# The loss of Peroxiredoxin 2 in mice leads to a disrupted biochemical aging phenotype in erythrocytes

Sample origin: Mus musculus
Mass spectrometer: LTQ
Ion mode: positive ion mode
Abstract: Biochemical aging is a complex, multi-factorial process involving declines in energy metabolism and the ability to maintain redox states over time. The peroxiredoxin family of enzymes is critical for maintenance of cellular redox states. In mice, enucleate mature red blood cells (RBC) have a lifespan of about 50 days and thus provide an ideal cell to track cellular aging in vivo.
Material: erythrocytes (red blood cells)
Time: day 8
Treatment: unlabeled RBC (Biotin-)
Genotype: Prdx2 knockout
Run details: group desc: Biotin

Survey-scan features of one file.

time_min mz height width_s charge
4.80 682.2 4.0e5 1 1
4.80 833.3 3.7e5 5 1
4.80 673.4 3.4e5 2 -
4.80 571.6 2.5e5 3 -
4.80 674.4 2.5e5 2 -
4.80 572.3 2.4e5 2 1
4.80 848.2 1.8e5 2 -
4.80 837.1 1.4e5 2 1
4.80 841.7 1.4e5 4 -
4.80 844.9 1.1e5 2 1
4.80 663.1 9.0e4 2 -
4.80 565.8 8.9e4 2 -
4.80 672.2 8.5e4 1 -
4.80 751.0 8.0e4 2 -
4.80 691.0 3.7e5 2 1
4.80 579.0 3.4e5 2 -
4.80 579.9 2.5e5 2 -
4.80 687.6 1.5e5 1 1
4.80 860.6 1.4e5 2 -
4.80 679.0 1.3e5 2 1
4.80 244.1 1.3e5 2 -
4.80 850.0 1.2e5 3 1
4.80 587.9 1.1e5 2 -
4.80 677.3 9.1e4 2 -
4.80 851.3 8.8e4 2 -
4.80 839.7 8.5e4 4 -
4.81 586.3 5.1e5 2 -
4.81 882.3 3.7e5 7 1
4.81 699.9 3.6e5 2 1
4.81 255.9 1.9e5 2 1
4.81 871.4 1.5e5 2 -
4.81 870.2 1.5e5 2 -
4.81 583.5 1.3e5 2 -
4.81 891.2 1.3e5 4 -
4.81 705.2 1.1e5 2 1
4.81 956.4 1.1e5 2 -
4.81 887.5 1.1e5 4 -
4.81 689.5 8.7e4 2 -
4.81 757.5 7.8e4 8 -
4.81 702.7 7.6e4 2 -
4.82 600.9 4.5e5 2 -
4.82 709.3 3.7e5 2 -
4.82 593.7 3.4e5 2 -
4.82 717.5 3.4e5 2 -
4.82 718.3 2.7e5 3 -
4.82 595.2 2.4e5 2 -
4.82 868.6 2.2e5 5 -
4.82 714.3 1.9e5 3 1
4.82 893.0 1.8e5 2 1
4.82 891.8 1.5e5 4 -
4.82 696.2 1.4e5 3 1
4.82 707.0 1.3e5 2 -
4.82 722.9 1.2e5 2 -
4.82 448.1 1.0e5 2 -
4.82 598.1 9.8e4 2 -
4.82 592.3 9.2e4 2 -
4.82 703.7 8.7e4 2 -
4.82 907.1 7.8e4 2 -
4.82 893.8 7.8e4 3 -
4.82 698.5 7.8e4 2 -
4.82 616.3 7.2e5 2 1
4.82 726.4 4.0e5 2 1
4.82 609.1 3.7e5 2 -
4.82 608.3 3.4e5 2 -
4.82 822.9 2.6e5 6 -
4.82 610.0 2.4e5 2 -
4.82 719.5 2.0e5 2 1
4.82 735.0 2.0e5 2 1
4.82 602.5 1.8e5 3 -
4.82 614.5 1.6e5 2 -
4.82 710.7 1.5e5 3 1
4.82 892.3 1.3e5 2 -
4.82 605.5 1.2e5 1 -
4.82 724.7 1.2e5 2 -
4.82 903.3 1.1e5 3 -
4.82 914.5 1.1e5 2 -
4.82 928.5 9.5e4 2 -
4.82 721.6 9.4e4 2 -
4.82 716.4 8.8e4 3 -
4.82 917.0 8.1e4 2 -
4.83 622.9 4.1e5 2 -
4.83 623.7 3.1e5 1 1
4.83 743.9 2.7e5 2 1
4.83 620.3 1.6e5 3 -
4.83 938.4 1.2e5 4 1
4.83 731.5 1.1e5 2 -
4.83 613.6 1.1e5 5 -
4.83 749.3 9.5e4 2 -
4.83 733.6 9.1e4 2 -
4.83 944.3 8.5e4 4 -
4.83 913.9 8.4e4 2 -
4.83 737.5 8.3e4 2 -
4.83 920.9 8.0e4 2 1
4.83 927.5 8.0e4 5 -
4.83 924.9 8.0e4 2 -
4.83 888.2 7.5e4 4 -
4.83 740.5 7.4e4 2 -
4.84 630.3 3.0e5 2 -
4.84 752.8 3.0e5 2 -
4.84 631.3 2.4e5 2 1
